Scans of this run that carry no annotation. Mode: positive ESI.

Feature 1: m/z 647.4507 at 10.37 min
  89.0581 4
  95.0865 3
  124.0907 3
  151.0776 3
  155.1076 3
  173.0763 4
  181.0798 4
  195.0983 6
  264.2682 10
  272.1772 3
  282.2806 4
  369.2342 2
  391.2110 16
  445.2646 2
  467.3666 3
  475.3454 3
  476.3438 7
  477.3414 3
  489.3549 8
  490.3495 3
  515.3525 3
  523.9053 3
  525.8950 5
  526.8945 8
  527.9015 2
  544.9101 3
  645.4700 4
  647.4503 100

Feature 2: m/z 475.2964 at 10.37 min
  120.0805 17
  121.0805 5
  122.0354 5
  137.1436 5
  166.0895 18
  181.0860 4
  208.1338 6
  238.2279 5
  251.0471 72
  252.0521 12
  268.1059 5
  307.1095 84
  307.1449 5
  308.1117 16
  356.9099 6
  363.1722 100
  364.1763 9
  419.2318 23
  459.3461 5
  459.3767 5

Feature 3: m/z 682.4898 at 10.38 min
  84.0443 3
  109.1001 5
  112.0758 4
  122.0786 3
  123.0389 3
  125.0783 4
  126.0907 3
  166.1183 4
  168.1427 5
  180.1048 3
  223.0923 4
  240.1611 4
  242.1684 3
  399.2386 4
  421.1888 3
  425.3267 4
  427.2703 4
  444.2592 3
  467.3727 5
  468.3893 3
  495.4073 3
  552.4247 5
  559.4177 4
  603.4495 4
  608.4575 6
  680.4660 4
  680.4960 4
  682.4888 100

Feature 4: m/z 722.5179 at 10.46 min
  107.0674 6
  110.1039 4
  125.0975 5
  127.0740 5
  134.1056 4
  138.1279 6
  168.1362 4
  184.0750 4
  194.1497 4
  222.1505 7
  223.0906 7
  224.1664 5
  235.2364 4
  236.1039 5
  240.1611 7
  319.2137 6
  372.2482 4
  394.2235 5
  403.7481 6
  410.2530 4
  431.2804 4
  454.2055 4
  551.3176 4
  593.4150 5
  685.4241 6
  706.5834 4
  720.4890 6
  722.5198 100

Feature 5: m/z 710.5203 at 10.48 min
  135.0775 3
  138.0947 3
  148.1086 3
  152.1049 3
  168.1361 2
  197.0782 3
  222.1466 3
  224.1257 3
  226.1417 7
  230.1521 3
  240.1580 7
  265.1320 3
  271.1198 3
  281.0862 3
  314.1989 4
  386.2471 4
  416.2662 3
  424.2708 5
  453.3537 9
  454.2775 3
  467.3757 3
  468.2992 3
  472.2949 7
  692.5107 7
  693.5118 5
  708.3851 4
  708.5045 7
  710.5203 100

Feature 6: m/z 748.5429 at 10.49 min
  109.1034 7
  129.0763 6
  167.1438 4
  217.0976 4
  229.1406 4
  231.1251 4
  238.1453 5
  240.1573 12
  251.0954 4
  266.1762 4
  309.1317 6
  322.2445 6
  384.2566 4
  411.1780 4
  461.2377 4
  468.3069 4
  491.3667 7
  493.3960 4
  503.3350 5
  509.3890 4
  649.4669 5
  656.9713 4
  701.5199 4
  730.5097 4
  730.5908 5
  746.5485 6
  748.5369 100

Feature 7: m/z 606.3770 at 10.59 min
  122.0838 6
  159.1234 7
  169.0746 4
  200.1715 4
  215.0701 5
  231.1400 4
  244.8854 4
  271.1489 5
  312.1370 4
  313.9171 4
  322.1115 5
  355.9306 7
  371.1623 5
  391.2289 5
  392.2787 4
  431.3430 4
  459.8834 4
  498.8667 4
  523.9144 7
  524.9062 9
  525.9022 13
  526.9011 17
  527.8914 14
  543.9102 18
  544.9058 6
  561.9203 6
  604.4382 4
  606.3782 100

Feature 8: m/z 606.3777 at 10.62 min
  118.0852 5
  122.0961 4
  130.1611 5
  132.0974 4
  138.0671 4
  151.1086 7
  179.1489 4
  241.1969 4
  313.9227 4
  355.9359 4
  371.2107 5
  523.9069 5
  524.8959 7
  525.8968 35
  526.8761 8
  526.9056 15
  527.8957 12
  528.9008 6
  543.9052 22
  544.9012 9
  545.3139 4
  545.9055 7
  546.8950 4
  547.3518 4
  569.8539 5
  604.3962 4
  606.3777 100

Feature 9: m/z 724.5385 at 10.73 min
  87.0629 2
  97.1038 2
  109.1028 3
  111.1141 2
  154.1214 2
  155.1059 2
  185.1339 2
  210.1467 2
  224.1382 2
  240.1587 9
  241.1727 2
  260.1801 3
  396.2901 3
  467.3765 6
  468.3011 2
  468.3790 2
  497.4091 2
  498.4040 2
  638.5091 2
  707.5327 3
  724.5362 100

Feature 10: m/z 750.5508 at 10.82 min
  97.0759 5
  109.1018 5
  111.1172 6
  229.1434 6
  229.1888 4
  240.1609 8
  241.1624 6
  269.0998 4
  275.1243 5
  398.1663 5
  404.2776 4
  450.2789 4
  468.2888 6
  486.3076 9
  513.3589 5
  664.5153 4
  676.5165 5
  688.5094 4
  726.9662 6
  748.5342 9
  750.5520 100

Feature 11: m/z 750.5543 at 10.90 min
  86.0594 2
  109.1020 2
  125.0504 2
  133.1051 2
  154.1241 8
  155.1058 2
  210.1735 2
  222.1469 3
  224.8854 3
  230.1501 2
  240.1624 4
  350.1668 2
  409.2083 2
  435.2855 2
  486.3023 2
  493.3910 3
  594.4285 2
  665.5109 3
  666.5664 2
  734.5681 2
  750.5503 100

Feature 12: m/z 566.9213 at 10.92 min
  101.0742 7
  123.0876 6
  144.9902 7
  173.0752 7
  177.0850 6
  179.0701 6
  197.0736 6
  219.0938 6
  252.2685 7
  264.2671 100
  281.2931 18
  282.2772 52
  283.2815 14
  299.3078 8
  300.3063 15
  309.3251 11
  310.3080 33
  311.3184 12
  312.3169 6
  313.1789 10
  313.8941 6
  327.1975 9
  328.3398 15
  329.1396 6
  355.9281 6
  363.2482 6
  525.8848 8
  526.8876 6

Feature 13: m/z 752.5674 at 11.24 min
  125.0186 4
  155.1036 4
  222.1469 9
  240.1579 6
  268.1890 8
  369.1955 6
  383.2512 4
  386.2651 5
  433.2607 5
  467.3741 4
  666.5287 5
  750.5103 5
  752.5665 100

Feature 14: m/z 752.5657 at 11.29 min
  166.1210 12
  240.1597 15
  279.1205 6
  296.1911 7
  343.1317 7
  347.2224 8
  422.2910 5
  440.1961 5
  468.2955 8
  486.3189 6
  496.3725 5
  585.8839 5
  589.9567 7
  639.7220 7
  678.5301 6
  679.5239 5
  745.6416 5
  750.5404 6
  750.8734 6
  751.0146 7
  752.5641 100

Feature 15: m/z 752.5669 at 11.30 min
  81.0749 6
  137.0552 4
  151.1125 3
  163.0759 5
  166.1256 4
  179.1022 5
  181.0799 3
  195.1559 4
  221.1194 4
  229.1359 5
  240.1585 6
  254.1063 4
  268.1836 5
  293.1733 4
  313.2676 5
  314.1985 4
  339.1401 4
  357.2552 5
  408.2533 4
  422.3044 5
  442.3001 3
  467.3649 4
  486.3093 4
  487.2991 4
  735.5730 8
  752.5666 100

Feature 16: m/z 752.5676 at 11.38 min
  95.0839 3
  149.0567 3
  154.1223 3
  168.1366 3
  182.1559 3
  229.1389 3
  240.1552 9
  241.1638 12
  324.2177 3
  379.2409 3
  383.2368 3
  438.2839 3
  451.2885 3
  467.3789 3
  468.2914 5
  469.2980 4
  495.4137 4
  496.3344 3
  496.4187 6
  581.4930 3
  599.4760 3
  666.1447 3
  680.5579 4
  724.7236 4
  734.5594 4
  735.5795 5
  751.0226 3
  752.5694 100

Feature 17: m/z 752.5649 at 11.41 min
  68.0506 4
  86.0617 8
  114.0603 6
  124.0776 3
  156.1291 4
  166.1205 5
  167.1460 3
  173.1417 3
  176.1439 3
  177.0936 3
  184.1367 3
  210.1461 3
  239.2350 3
  240.1610 11
  241.1598 5
  258.1696 4
  268.1811 3
  345.1563 3
  352.3148 3
  402.2822 3
  470.2961 4
  496.3934 3
  524.4396 5
  550.4089 3
  668.5464 3
  723.3751 3
  736.5540 3
  752.5683 100

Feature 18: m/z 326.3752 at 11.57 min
  183.0656 5
  186.2208 28
  284.2991 5
  326.3776 100

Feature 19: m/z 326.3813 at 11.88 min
  181.0869 8
  183.0676 6
  186.2230 33
  200.1143 6
  238.1103 7
  326.3801 100

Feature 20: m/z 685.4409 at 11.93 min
  123.0425 6
  329.1623 6
  487.3159 5
  685.4349 100

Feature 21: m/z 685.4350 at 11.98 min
  684.4077 5
  685.4345 100

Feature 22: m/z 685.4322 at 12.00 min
  685.4328 100

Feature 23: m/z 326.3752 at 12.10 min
  124.0847 3
  125.0230 5
  181.0765 4
  183.0586 4
  186.2222 20
  187.2226 3
  197.0726 3
  245.0907 4
  287.1242 4
  293.1361 4
  326.3755 100

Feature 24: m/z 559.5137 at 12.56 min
  136.0648 3
  151.0730 4
  179.1076 3
  183.0609 3
  198.9759 3
  229.1542 3
  235.1341 3
  250.2148 3
  283.2670 3
  393.1974 3
  431.2401 3
  500.9481 4
  519.2598 11
  520.2581 5
  523.9003 4
  557.3832 3
  557.5008 4
  559.5146 100

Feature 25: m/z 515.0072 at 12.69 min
  104.9920 61
  186.9946 100
  187.9980 5
  268.9977 54

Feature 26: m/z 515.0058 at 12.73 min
  104.9918 62
  186.9939 100
  187.9979 5
  268.9965 48

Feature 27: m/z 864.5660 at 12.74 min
  86.0962 6
  146.9811 46
  575.5012 4
  577.5179 6
  597.4833 12
  598.4884 5
  599.4988 18
  600.5041 7
  721.4744 14
  722.4797 8
  723.4905 29
  724.4962 10
  780.5499 44
  781.5519 30
  782.5634 100
  783.5681 42
  784.5698 9
  864.5693 3

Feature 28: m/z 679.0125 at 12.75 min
  104.9918 11
  186.9941 47
  268.9968 100
  269.9995 7
  351.0009 6
  433.0037 13
  434.0046 3

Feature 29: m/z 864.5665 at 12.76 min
  86.0961 7
  146.9808 52
  575.5001 4
  577.5167 6
  578.5201 4
  597.4836 12
  598.4866 5
  599.4959 22
  600.5023 5
  721.4742 19
  722.4783 9
  723.4894 25
  724.4941 12
  780.5494 43
  781.5511 35
  782.5621 100
  783.5660 45
  784.5674 12
  785.5699 3
  864.5622 5

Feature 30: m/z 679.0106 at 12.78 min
  104.9923 11
  186.9940 49
  268.9961 100
  270.0002 12
  351.0016 7
  433.0041 12

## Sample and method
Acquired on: impact
Preparation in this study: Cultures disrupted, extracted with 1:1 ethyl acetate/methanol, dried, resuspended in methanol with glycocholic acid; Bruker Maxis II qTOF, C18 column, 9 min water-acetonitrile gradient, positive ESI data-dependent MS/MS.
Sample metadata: setting: static 24-well plate, 37 C; time: 72 h; run type: medium control; medium: Soothill artificial sputum medium
Data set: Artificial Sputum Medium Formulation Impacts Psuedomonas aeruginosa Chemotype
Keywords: artificial sputum medium, ASM, Biofilm
